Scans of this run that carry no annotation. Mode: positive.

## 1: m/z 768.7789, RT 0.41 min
- ABUNDANT (40-100%): 292.8745, 316.9185, 294.8717, 572.8268, 752.8044, 768.7765
- LESS ABUNDANT (10-40%): 472.8523, 570.8303, 308.8472, 554.8567

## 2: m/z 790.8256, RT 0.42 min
- ABUNDANT (40-100%): 316.9184, 790.8250, 594.8732, 610.8489, 512.8738, 332.8930, 496.8967, 234.9149, 414.8958
- LESS ABUNDANT (10-40%): 292.8749

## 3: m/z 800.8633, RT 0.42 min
- ABUNDANT (40-100%): 316.9193, 594.8771, 332.8930, 790.8287, 512.8731, 496.8980, 234.9163, 610.8492, 414.8949
- LESS ABUNDANT (10-40%): 218.9407

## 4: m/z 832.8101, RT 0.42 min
- ABUNDANT (40-100%): 316.9186, 790.8261, 594.8733, 512.8718, 832.8142, 610.8479, 332.8934, 496.8978, 292.8757, 414.8987

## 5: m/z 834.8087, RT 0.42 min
- ABUNDANT (40-100%): 316.9194, 292.8758, 832.8124, 496.9007, 554.8571, 594.8752, 790.8356, 834.8070, 512.8708, 332.8909

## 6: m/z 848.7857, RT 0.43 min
- ABUNDANT (40-100%): 292.8738, 316.9198, 848.7869, 790.8289, 832.8100, 594.8736, 570.8321, 496.9005, 610.8463, 652.8348

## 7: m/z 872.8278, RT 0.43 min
- ABUNDANT (40-100%): 316.9190, 872.8320, 594.8736, 496.8990, 332.8942, 292.8744, 848.7805
- LESS ABUNDANT (10-40%): 578.9041, 512.8758, 774.8570

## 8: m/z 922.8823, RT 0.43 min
- ABUNDANT (40-100%): 316.9182, 872.8267, 496.9016, 594.8759, 914.8123, 922.8912, 774.8611, 480.9214, 578.8979, 848.7980

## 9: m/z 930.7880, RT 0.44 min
- ABUNDANT (40-100%): 922.8807, 316.9195, 578.8981, 872.8309, 496.8972, 594.8724, 480.9279, 562.9315, 300.9466
- LESS ABUNDANT (10-40%): 832.8050

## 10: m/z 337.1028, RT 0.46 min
- ABUNDANT (40-100%): 234.9153, 136.9395, 218.9416
- LESS ABUNDANT (10-40%): 337.1008, 300.9439, 332.8958
- LOW ABUNDANCE (0-10%): 176.8781, 301.1605, 138.9390, 202.9710

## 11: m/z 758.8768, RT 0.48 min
- ABUNDANT (40-100%): 425.1328
- LESS ABUNDANT (10-40%): 316.9176, 332.8940, 234.9142
- LOW ABUNDANCE (0-10%): 218.9402, 300.9434, 465.2378, 398.9196, 414.8836, 496.8849

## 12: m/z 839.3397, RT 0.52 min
- ABUNDANT (40-100%): 453.1664, 425.1358
- LESS ABUNDANT (10-40%): 839.3396

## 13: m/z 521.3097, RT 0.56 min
- ABUNDANT (40-100%): 521.3077
- LESS ABUNDANT (10-40%): 500.3776, 415.2107, 483.3515
- LOW ABUNDANCE (0-10%): 432.2354, 175.1322, 447.3438, 439.1969, 233.1743, 281.1366

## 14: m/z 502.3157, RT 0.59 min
- ABUNDANT (40-100%): 502.3149, 88.1130
- LESS ABUNDANT (10-40%): 473.2631, 437.1914
- LOW ABUNDANCE (0-10%): 415.2107

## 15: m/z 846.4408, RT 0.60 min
- ABUNDANT (40-100%): 415.2098, 432.2362, 846.4388
- LESS ABUNDANT (10-40%): 119.0854, 281.1380
- LOW ABUNDANCE (0-10%): 135.0803, 295.1169, 397.1999, 502.3144, 413.8870

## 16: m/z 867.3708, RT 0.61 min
- ABUNDANT (40-100%): 453.1654
- LESS ABUNDANT (10-40%): 867.3661, 454.5542, 454.7202, 454.8798, 454.0577, 454.4091, 454.3780, 455.0561
- LOW ABUNDANCE (0-10%): 454.2440

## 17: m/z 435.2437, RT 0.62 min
- ABUNDANT (40-100%): 119.0846, 120.0879, 418.2208
- LESS ABUNDANT (10-40%): 136.0825, 135.0801, 121.0923
- LOW ABUNDANCE (0-10%): 137.0844, 122.0983, 283.1455, 435.2452

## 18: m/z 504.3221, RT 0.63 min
- ABUNDANT (40-100%): 460.2676, 415.2090
- LESS ABUNDANT (10-40%): 119.0860, 504.3213, 135.0804
- LOW ABUNDANCE (0-10%): 281.1384, 88.1124, 418.2202

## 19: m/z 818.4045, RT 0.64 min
- ABUNDANT (40-100%): 415.2105, 432.2357, 516.3295
- LESS ABUNDANT (10-40%): 387.1819, 119.0845, 460.2679, 514.3144, 404.2054
- LOW ABUNDANCE (0-10%): 514.1822, 281.1368

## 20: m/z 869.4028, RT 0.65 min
- ABUNDANT (40-100%): 455.1672, 454.1705, 453.1666
- LESS ABUNDANT (10-40%): 437.1925
- LOW ABUNDANCE (0-10%): 851.3950

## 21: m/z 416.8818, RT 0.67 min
- ABUNDANT (40-100%): 119.0853, 120.0886
- LESS ABUNDANT (10-40%): 121.0919, 135.0794
- LOW ABUNDANCE (0-10%): 136.0831, 117.0695, 133.0638, 137.0855, 118.0733

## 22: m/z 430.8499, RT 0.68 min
- ABUNDANT (40-100%): 417.2156
- LESS ABUNDANT (10-40%): 133.0640, 416.2136, 297.1314, 119.0852
- LOW ABUNDANCE (0-10%): 135.0789, 417.2602, 415.2098, 120.0885, 279.1196

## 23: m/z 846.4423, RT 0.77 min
- ABUNDANT (40-100%): 415.2090, 432.2357
- LESS ABUNDANT (10-40%): 846.4377, 119.0853, 281.1375
- LOW ABUNDANCE (0-10%): 135.0800, 397.1989, 295.1162

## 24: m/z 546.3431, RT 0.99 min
- ABUNDANT (40-100%): 397.1999, 414.2289, 263.1271, 546.3446
- LESS ABUNDANT (10-40%): 415.2111, 119.0858, 135.0793
- LOW ABUNDANCE (0-10%): 414.3334, 501.2817, 247.1330

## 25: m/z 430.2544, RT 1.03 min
- ABUNDANT (40-100%): 133.0641, 251.1267, 430.2564
- LESS ABUNDANT (10-40%): 385.1997
- LOW ABUNDANCE (0-10%): 413.1937, 279.1212, 88.1126, 119.0849

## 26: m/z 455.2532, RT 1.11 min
- ABUNDANT (40-100%): 397.1991, 263.1284, 59.0623, 435.1566
- LESS ABUNDANT (10-40%): 321.2406, 442.2563, 313.1178, 455.2515, 135.0806, 133.0644

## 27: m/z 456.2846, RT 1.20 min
- ABUNDANT (40-100%): 437.1919, 397.1987, 415.2094, 419.1837
- LESS ABUNDANT (10-40%): 59.0628, 263.1280, 456.2799, 399.2476, 432.2379, 207.1027

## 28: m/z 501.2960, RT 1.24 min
- ABUNDANT (40-100%): 501.2944, 59.0620
- LESS ABUNDANT (10-40%): 423.3316, 440.3553
- LOW ABUNDANCE (0-10%): 283.1754, 456.2847, 419.1823, 119.0860, 177.1114, 440.3140

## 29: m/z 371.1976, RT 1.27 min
- ABUNDANT (40-100%): 149.0226, 371.1981
- LESS ABUNDANT (10-40%): 133.0644, 195.0180, 219.0530, 279.0920, 159.0190, 231.1054, 195.0514
- LOW ABUNDANCE (0-10%): 279.1095

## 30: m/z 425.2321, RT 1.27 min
- ABUNDANT (40-100%): 371.1989, 149.0227
- LESS ABUNDANT (10-40%): 133.0642, 159.0213, 279.0941, 209.0814, 279.1555, 191.0687
- LOW ABUNDANCE (0-10%): 195.0156, 279.1205

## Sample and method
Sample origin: Homo sapiens
Study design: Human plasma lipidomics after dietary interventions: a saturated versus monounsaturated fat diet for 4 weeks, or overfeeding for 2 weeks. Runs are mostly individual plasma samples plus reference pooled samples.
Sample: material: plasma
Data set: Metabolomics Workbench ST000668 - GNPS - Diet manipulation on the lipidome
